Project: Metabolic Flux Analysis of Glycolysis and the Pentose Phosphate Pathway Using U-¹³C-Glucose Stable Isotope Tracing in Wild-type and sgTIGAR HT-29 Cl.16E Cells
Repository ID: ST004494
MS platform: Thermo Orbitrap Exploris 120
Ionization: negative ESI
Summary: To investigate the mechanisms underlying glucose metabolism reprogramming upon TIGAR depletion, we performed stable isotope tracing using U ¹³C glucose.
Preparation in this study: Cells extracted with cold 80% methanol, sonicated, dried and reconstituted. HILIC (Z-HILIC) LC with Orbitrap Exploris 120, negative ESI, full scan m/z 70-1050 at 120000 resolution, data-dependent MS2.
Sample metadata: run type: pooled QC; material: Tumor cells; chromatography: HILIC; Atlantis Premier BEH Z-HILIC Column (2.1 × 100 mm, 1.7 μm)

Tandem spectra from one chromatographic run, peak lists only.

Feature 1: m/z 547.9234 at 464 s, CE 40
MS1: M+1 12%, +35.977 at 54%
- 78.959 (9)
- 197.944 (3)
- 201.072 (32)
- 202.058 (2)
- 202.079 (100)
- 202.977 (3)
- 203.087 (92)
- 322.849 (6)

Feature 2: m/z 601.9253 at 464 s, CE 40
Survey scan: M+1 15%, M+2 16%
- 61.988 (4)
- 78.959 (3)
- 108.851 (3)
- 175.892 (3)
- 201.071 (33)
- 202.056 (3)
- 202.079 (100)
- 203.087 (85)
- 207.212 (3)
- 248.942 (3)
- 316.830 (3)
- 474.393 (3)
- 548.155 (3)

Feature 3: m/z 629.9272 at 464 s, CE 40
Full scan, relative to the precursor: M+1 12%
- 78.959 (11)
- 179.805 (3)
- 201.071 (29)
- 202.079 (100)
- 203.052 (4)
- 203.087 (91)
- 322.852 (4)
- 344.831 (9)
- 569.906 (5)

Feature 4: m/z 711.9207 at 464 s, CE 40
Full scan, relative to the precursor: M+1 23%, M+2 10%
- 74.038 (3)
- 78.959 (9)
- 130.958 (3)
- 201.071 (35)
- 202.079 (100)
- 203.087 (91)
- 380.842 (4)
- 644.499 (3)

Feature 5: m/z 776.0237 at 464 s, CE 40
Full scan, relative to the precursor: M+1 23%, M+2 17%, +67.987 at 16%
- 61.988 (3)
- 78.959 (5)
- 201.071 (27)
- 202.079 (100)
- 203.087 (81)
- 212.853 (3)
- 264.307 (3)

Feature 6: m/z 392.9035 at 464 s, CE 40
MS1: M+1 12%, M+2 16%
- 116.061 (3)
- 201.071 (34)
- 202.079 (100)
- 202.103 (5)
- 203.087 (91)
- 278.874 (20)
- 319.108 (3)
- 392.907 (7)

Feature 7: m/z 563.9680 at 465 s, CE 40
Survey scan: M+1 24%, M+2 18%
- 50.063 (3)
- 55.995 (3)
- 78.959 (5)
- 144.154 (3)
- 198.907 (3)
- 201.071 (33)
- 202.079 (100)
- 203.087 (83)
- 260.862 (3)
- 278.872 (60)
- 291.938 (8)
- 296.882 (3)
- 338.825 (3)
- 392.905 (9)
- 394.364 (3)
- 485.936 (7)
- 503.946 (32)
- 521.956 (10)

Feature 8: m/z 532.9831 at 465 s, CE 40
- 59.014 (5)
- 145.099 (6)
- 198.799 (3)
- 200.955 (3)
- 201.072 (34)
- 202.057 (2)
- 202.079 (100)
- 203.087 (87)
- 328.988 (4)
- 388.282 (3)

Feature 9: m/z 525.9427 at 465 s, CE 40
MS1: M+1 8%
- 78.959 (66)
- 96.970 (5)
- 180.908 (7)
- 198.905 (6)
- 201.071 (37)
- 202.079 (100)
- 203.087 (89)
- 211.002 (8)
- 294.940 (6)
- 300.860 (10)
- 312.949 (5)
- 322.042 (3)
- 342.868 (4)
- 405.982 (11)
- 414.900 (6)
- 423.995 (5)
- 485.123 (4)
- 525.938 (16)

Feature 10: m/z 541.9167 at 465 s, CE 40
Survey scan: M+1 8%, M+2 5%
- 78.959 (10)
- 146.937 (3)
- 184.120 (3)
- 201.071 (36)
- 202.079 (100)
- 203.087 (82)
- 276.921 (4)
- 312.954 (4)
- 444.684 (3)

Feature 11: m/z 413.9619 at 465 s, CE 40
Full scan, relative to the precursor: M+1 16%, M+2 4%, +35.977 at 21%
- 61.988 (15)
- 136.107 (3)
- 143.992 (5)
- 201.072 (29)
- 202.079 (100)
- 203.087 (81)

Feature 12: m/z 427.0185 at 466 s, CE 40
- 59.014 (19)
- 141.017 (16)
- 152.896 (3)
- 165.128 (3)
- 201.071 (33)
- 202.079 (100)
- 203.051 (3)
- 203.087 (78)
- 244.192 (3)
- 246.981 (8)

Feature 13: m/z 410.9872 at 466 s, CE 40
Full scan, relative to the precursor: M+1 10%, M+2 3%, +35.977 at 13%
- 59.014 (33)
- 78.959 (3)
- 141.017 (26)
- 151.085 (3)
- 152.165 (3)
- 201.072 (29)
- 202.079 (100)
- 203.087 (78)
- 246.981 (42)
- 328.984 (9)

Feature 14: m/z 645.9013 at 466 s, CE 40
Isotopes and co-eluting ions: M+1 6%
- 69.047 (3)
- 78.959 (9)
- 135.094 (3)
- 150.023 (3)
- 201.071 (35)
- 202.059 (3)
- 202.079 (100)
- 203.087 (83)
- 474.849 (3)
- 625.903 (4)

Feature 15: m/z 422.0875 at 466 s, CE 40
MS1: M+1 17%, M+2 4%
- 93.944 (3)
- 115.004 (4)
- 143.046 (4)
- 148.991 (3)
- 201.071 (34)
- 202.079 (100)
- 203.087 (95)
- 306.076 (5)
- 377.829 (3)

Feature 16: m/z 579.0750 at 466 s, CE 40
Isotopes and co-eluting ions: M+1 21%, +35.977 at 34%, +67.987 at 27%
- 137.862 (3)
- 143.149 (3)
- 145.098 (3)
- 201.072 (31)
- 202.079 (100)
- 203.087 (80)
- 415.072 (3)

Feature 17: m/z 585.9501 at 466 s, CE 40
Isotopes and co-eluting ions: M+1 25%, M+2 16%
- 78.960 (5)
- 153.201 (3)
- 198.905 (16)
- 201.072 (26)
- 202.079 (100)
- 203.087 (89)
- 240.915 (4)
- 248.915 (3)
- 261.183 (3)
- 300.854 (25)
- 318.864 (3)
- 482.920 (4)
- 525.931 (21)
- 530.630 (3)

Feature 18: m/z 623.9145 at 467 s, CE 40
- 57.976 (3)
- 78.959 (8)
- 201.072 (28)
- 202.079 (100)
- 203.087 (86)
- 356.823 (3)
- 370.943 (3)
- 486.547 (3)

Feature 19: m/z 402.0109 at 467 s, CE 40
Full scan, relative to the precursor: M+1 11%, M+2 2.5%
- 78.959 (60)
- 96.970 (4)
- 110.036 (7)
- 132.032 (4)
- 158.925 (17)
- 179.880 (3)
- 201.071 (42)
- 202.079 (100)
- 203.087 (87)
- 304.036 (7)
- 383.998 (5)
- 402.013 (17)

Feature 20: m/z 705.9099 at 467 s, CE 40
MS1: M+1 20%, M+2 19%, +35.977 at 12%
- 51.905 (3)
- 201.072 (29)
- 202.054 (2)
- 202.079 (100)
- 203.053 (3)
- 203.087 (71)
- 220.938 (3)

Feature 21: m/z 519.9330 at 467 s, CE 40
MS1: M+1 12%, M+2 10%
- 78.959 (4)
- 79.901 (3)
- 158.926 (6)
- 201.072 (29)
- 202.079 (100)
- 203.087 (78)

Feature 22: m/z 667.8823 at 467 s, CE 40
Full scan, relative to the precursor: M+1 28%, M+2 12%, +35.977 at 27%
- 78.959 (3)
- 124.872 (3)
- 134.063 (3)
- 201.072 (36)
- 201.988 (3)
- 202.079 (100)
- 203.087 (93)
- 421.990 (4)

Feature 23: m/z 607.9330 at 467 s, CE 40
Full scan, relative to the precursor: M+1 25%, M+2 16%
- 78.959 (20)
- 102.870 (3)
- 136.832 (3)
- 198.904 (3)
- 201.071 (32)
- 202.079 (100)
- 203.087 (90)
- 300.851 (3)
- 322.848 (12)
- 340.848 (13)
- 358.857 (9)
- 436.875 (5)
- 547.916 (13)

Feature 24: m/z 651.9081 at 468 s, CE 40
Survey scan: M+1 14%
- 61.989 (3)
- 95.124 (3)
- 201.071 (26)
- 202.079 (100)
- 203.087 (80)
- 487.908 (3)

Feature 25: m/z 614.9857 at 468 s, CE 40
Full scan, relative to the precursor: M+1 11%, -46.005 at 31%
- 50.003 (3)
- 59.014 (6)
- 130.068 (3)
- 188.939 (4)
- 201.072 (34)
- 202.079 (100)
- 203.087 (85)
- 219.081 (3)
- 227.855 (3)
- 246.984 (5)
- 262.042 (3)
- 288.280 (3)
- 368.978 (3)

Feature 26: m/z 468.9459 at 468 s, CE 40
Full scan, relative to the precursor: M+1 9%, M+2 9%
- 59.014 (17)
- 65.987 (3)
- 116.973 (4)
- 135.083 (4)
- 141.017 (10)
- 201.072 (37)
- 202.079 (100)
- 203.087 (84)

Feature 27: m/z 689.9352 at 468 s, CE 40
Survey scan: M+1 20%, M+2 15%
- 78.959 (10)
- 181.072 (3)
- 201.072 (32)
- 202.079 (100)
- 203.051 (3)
- 203.087 (84)
- 221.760 (3)
- 404.837 (3)
- 480.035 (3)
- 532.863 (3)
- 569.896 (5)
- 629.914 (5)

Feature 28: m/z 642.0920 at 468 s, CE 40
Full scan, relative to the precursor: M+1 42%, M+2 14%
- 61.989 (5)
- 65.911 (3)
- 94.997 (6)
- 119.002 (3)
- 124.009 (3)
- 151.112 (3)
- 201.071 (28)
- 202.079 (100)
- 203.087 (90)

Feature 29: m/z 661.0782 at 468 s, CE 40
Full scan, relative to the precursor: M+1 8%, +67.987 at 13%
- 145.098 (5)
- 151.114 (3)
- 201.072 (24)
- 202.079 (100)
- 202.103 (5)
- 202.977 (4)
- 203.087 (87)
- 216.232 (3)
- 315.963 (3)
- 565.820 (3)

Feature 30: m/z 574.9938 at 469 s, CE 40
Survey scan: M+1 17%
- 59.014 (12)
- 77.925 (3)
- 141.017 (12)
- 201.072 (29)
- 202.054 (3)
- 202.079 (100)
- 203.087 (80)
- 246.980 (13)
- 300.064 (3)
- 328.984 (13)
- 451.119 (4)
- 486.488 (3)

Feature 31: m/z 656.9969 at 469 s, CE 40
- 52.940 (4)
- 59.014 (6)
- 141.017 (7)
- 201.072 (26)
- 202.079 (100)
- 203.087 (93)
- 240.027 (3)
- 246.983 (11)
- 328.985 (10)
- 343.117 (3)
- 410.987 (4)
- 546.445 (4)

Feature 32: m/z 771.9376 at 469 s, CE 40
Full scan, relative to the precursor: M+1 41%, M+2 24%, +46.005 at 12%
- 62.905 (3)
- 62.909 (3)
- 78.959 (3)
- 201.071 (29)
- 202.079 (100)
- 203.087 (77)
- 606.934 (3)

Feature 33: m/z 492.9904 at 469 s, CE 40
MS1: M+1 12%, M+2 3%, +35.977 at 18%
- 59.014 (14)
- 141.017 (15)
- 147.947 (3)
- 162.853 (3)
- 180.040 (3)
- 201.072 (38)
- 202.079 (100)
- 203.087 (90)
- 219.082 (5)
- 239.185 (3)
- 246.982 (17)
- 328.985 (14)

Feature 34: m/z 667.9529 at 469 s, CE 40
- 55.952 (2)
- 78.959 (5)
- 163.104 (3)
- 173.032 (3)
- 201.071 (30)
- 202.079 (100)
- 203.087 (82)
- 233.129 (3)
- 249.202 (3)
- 357.024 (3)

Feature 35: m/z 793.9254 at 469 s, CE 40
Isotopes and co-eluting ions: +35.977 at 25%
- 61.989 (3)
- 78.959 (4)
- 153.989 (3)
- 201.072 (26)
- 202.079 (100)
- 203.052 (3)
- 203.087 (90)

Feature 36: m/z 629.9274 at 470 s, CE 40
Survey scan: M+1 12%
- 78.959 (10)
- 161.104 (3)
- 201.071 (28)
- 202.079 (100)
- 203.087 (88)
- 255.299 (3)
- 344.832 (6)
- 362.838 (3)
- 569.908 (4)
- 606.885 (4)

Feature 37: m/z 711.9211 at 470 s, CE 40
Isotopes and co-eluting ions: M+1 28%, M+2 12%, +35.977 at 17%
- 61.988 (4)
- 64.042 (3)
- 78.959 (6)
- 201.071 (26)
- 202.079 (100)
- 203.087 (81)
- 585.892 (3)
- 651.889 (3)

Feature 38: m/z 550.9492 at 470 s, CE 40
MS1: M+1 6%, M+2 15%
- 59.014 (10)
- 59.088 (3)
- 102.085 (3)
- 116.972 (4)
- 141.017 (5)
- 201.071 (28)
- 202.079 (100)
- 203.087 (82)
- 218.170 (3)
- 222.938 (4)
- 286.955 (3)
- 304.942 (3)
- 386.940 (5)
- 436.792 (3)

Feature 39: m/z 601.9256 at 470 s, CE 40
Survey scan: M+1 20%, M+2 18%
- 58.941 (3)
- 69.018 (3)
- 78.959 (3)
- 201.072 (33)
- 202.056 (7)
- 202.079 (100)
- 203.087 (95)
- 280.783 (3)

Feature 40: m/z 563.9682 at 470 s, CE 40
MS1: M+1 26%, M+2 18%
- 78.959 (5)
- 154.992 (3)
- 156.108 (3)
- 198.906 (3)
- 201.072 (31)
- 202.079 (100)
- 202.978 (3)
- 203.087 (86)
- 278.872 (45)
- 291.939 (5)
- 392.905 (8)
- 485.935 (5)
- 503.948 (30)
- 521.958 (8)

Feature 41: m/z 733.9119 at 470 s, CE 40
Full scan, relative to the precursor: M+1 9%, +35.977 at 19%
- 88.879 (3)
- 201.071 (34)
- 202.079 (100)
- 203.087 (95)
- 314.791 (4)
- 425.992 (3)
- 527.707 (3)

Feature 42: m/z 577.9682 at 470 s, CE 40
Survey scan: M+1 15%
- 61.989 (9)
- 79.101 (3)
- 143.991 (5)
- 181.034 (3)
- 201.071 (30)
- 202.079 (100)
- 203.087 (93)
- 248.033 (3)
- 331.959 (3)
- 388.298 (3)
- 465.903 (3)

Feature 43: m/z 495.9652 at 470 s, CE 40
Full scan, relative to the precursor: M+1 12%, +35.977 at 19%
- 61.989 (11)
- 67.034 (3)
- 72.978 (3)
- 201.071 (30)
- 202.079 (100)
- 203.087 (81)
- 249.958 (4)
- 331.958 (3)
- 415.884 (3)

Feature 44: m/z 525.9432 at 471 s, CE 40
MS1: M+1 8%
- 78.959 (52)
- 82.105 (3)
- 96.970 (5)
- 126.936 (3)
- 198.905 (5)
- 201.071 (33)
- 202.026 (3)
- 202.079 (100)
- 203.087 (84)
- 211.002 (6)
- 282.145 (3)
- 294.937 (4)
- 300.854 (7)
- 312.951 (5)
- 322.049 (4)
- 405.983 (14)
- 414.898 (7)
- 525.945 (16)

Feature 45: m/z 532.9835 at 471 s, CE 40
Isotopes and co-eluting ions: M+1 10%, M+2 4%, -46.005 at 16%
- 59.014 (9)
- 70.894 (4)
- 108.941 (3)
- 141.017 (4)
- 145.098 (3)
- 201.072 (38)
- 202.079 (100)
- 203.087 (86)
- 204.971 (3)
- 246.982 (5)
- 273.767 (3)
- 286.974 (3)
- 290.203 (3)
- 305.376 (3)
- 328.987 (4)
- 352.950 (3)
- 369.048 (3)
- 514.853 (3)

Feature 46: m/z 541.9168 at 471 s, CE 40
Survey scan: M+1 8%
- 78.959 (7)
- 90.870 (3)
- 122.040 (3)
- 145.915 (3)
- 201.072 (38)
- 202.079 (100)
- 203.087 (85)
- 387.978 (3)

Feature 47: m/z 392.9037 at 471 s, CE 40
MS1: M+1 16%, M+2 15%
- 61.988 (3)
- 201.071 (33)
- 202.079 (100)
- 203.087 (95)
- 241.844 (3)
- 278.872 (17)
- 392.905 (4)

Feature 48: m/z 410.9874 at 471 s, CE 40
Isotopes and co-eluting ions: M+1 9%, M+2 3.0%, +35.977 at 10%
- 59.014 (45)
- 85.877 (3)
- 141.017 (30)
- 201.071 (30)
- 202.056 (2)
- 202.079 (100)
- 203.087 (88)
- 246.981 (52)
- 328.985 (11)

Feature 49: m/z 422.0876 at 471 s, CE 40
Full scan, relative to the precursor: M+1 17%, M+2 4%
- 115.004 (5)
- 143.047 (3)
- 148.992 (4)
- 201.071 (33)
- 202.079 (100)
- 203.053 (4)
- 203.087 (90)
- 271.326 (3)
- 382.653 (3)
- 384.157 (4)

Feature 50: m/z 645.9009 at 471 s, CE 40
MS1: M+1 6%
- 78.959 (4)
- 110.955 (3)
- 160.043 (3)
- 184.025 (3)
- 201.072 (34)
- 202.079 (100)
- 203.087 (94)
- 435.694 (4)
- 598.223 (3)
- 606.891 (4)

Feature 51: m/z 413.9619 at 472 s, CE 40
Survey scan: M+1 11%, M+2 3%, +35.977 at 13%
- 52.919 (3)
- 61.988 (19)
- 201.072 (31)
- 202.079 (100)
- 202.103 (5)
- 203.087 (89)
- 247.163 (3)
- 253.935 (3)
- 331.961 (3)

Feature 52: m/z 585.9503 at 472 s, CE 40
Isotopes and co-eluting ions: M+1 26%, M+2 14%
- 78.959 (4)
- 91.058 (3)
- 114.044 (3)
- 169.986 (3)
- 198.906 (7)
- 201.072 (29)
- 202.079 (100)
- 203.087 (77)
- 285.758 (3)
- 300.854 (17)
- 342.865 (3)
- 372.253 (3)
- 482.920 (4)
- 497.392 (3)
- 525.927 (16)

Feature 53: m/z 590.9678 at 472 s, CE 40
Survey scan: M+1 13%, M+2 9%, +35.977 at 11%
- 59.014 (8)
- 141.017 (8)
- 201.071 (34)
- 202.079 (100)
- 203.053 (4)
- 203.087 (83)
- 246.982 (9)
- 253.042 (3)
- 286.090 (3)
- 328.986 (5)

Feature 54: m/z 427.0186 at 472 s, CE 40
- 59.014 (23)
- 141.017 (18)
- 193.245 (3)
- 201.072 (30)
- 202.058 (2)
- 202.079 (100)
- 203.088 (75)
- 246.981 (11)
- 250.249 (3)

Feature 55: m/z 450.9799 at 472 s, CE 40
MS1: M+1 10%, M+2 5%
- 59.014 (10)
- 109.848 (3)
- 136.906 (3)
- 141.017 (4)
- 188.941 (4)
- 201.071 (32)
- 202.079 (100)
- 202.976 (3)
- 203.087 (85)
- 204.970 (9)
- 264.801 (3)
- 270.943 (4)
- 286.975 (6)
- 333.974 (3)

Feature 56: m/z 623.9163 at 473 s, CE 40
- 78.959 (5)
- 130.936 (3)
- 185.016 (3)
- 201.071 (28)
- 202.079 (100)
- 203.087 (80)
- 204.241 (3)

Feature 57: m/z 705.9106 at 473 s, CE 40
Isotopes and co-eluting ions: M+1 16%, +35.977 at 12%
- 86.089 (3)
- 201.072 (29)
- 202.079 (100)
- 203.087 (81)
- 265.783 (3)
- 293.848 (3)

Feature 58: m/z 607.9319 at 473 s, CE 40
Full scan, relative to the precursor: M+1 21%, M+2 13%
- 78.959 (15)
- 132.949 (3)
- 201.071 (33)
- 202.079 (100)
- 203.087 (84)
- 322.848 (7)
- 340.848 (12)
- 358.856 (8)
- 504.910 (4)
- 547.918 (10)

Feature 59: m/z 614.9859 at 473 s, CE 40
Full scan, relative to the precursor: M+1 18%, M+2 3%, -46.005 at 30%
- 59.014 (4)
- 141.017 (4)
- 188.941 (3)
- 201.072 (29)
- 202.058 (2)
- 202.079 (100)
- 202.103 (5)
- 202.977 (3)
- 203.087 (85)
- 246.981 (3)
- 270.140 (3)
- 270.943 (3)
- 417.656 (3)
- 459.738 (3)

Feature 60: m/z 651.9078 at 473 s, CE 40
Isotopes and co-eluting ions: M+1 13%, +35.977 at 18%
- 61.989 (4)
- 77.110 (3)
- 201.071 (31)
- 202.079 (100)
- 203.087 (97)
- 321.684 (3)
- 406.761 (3)
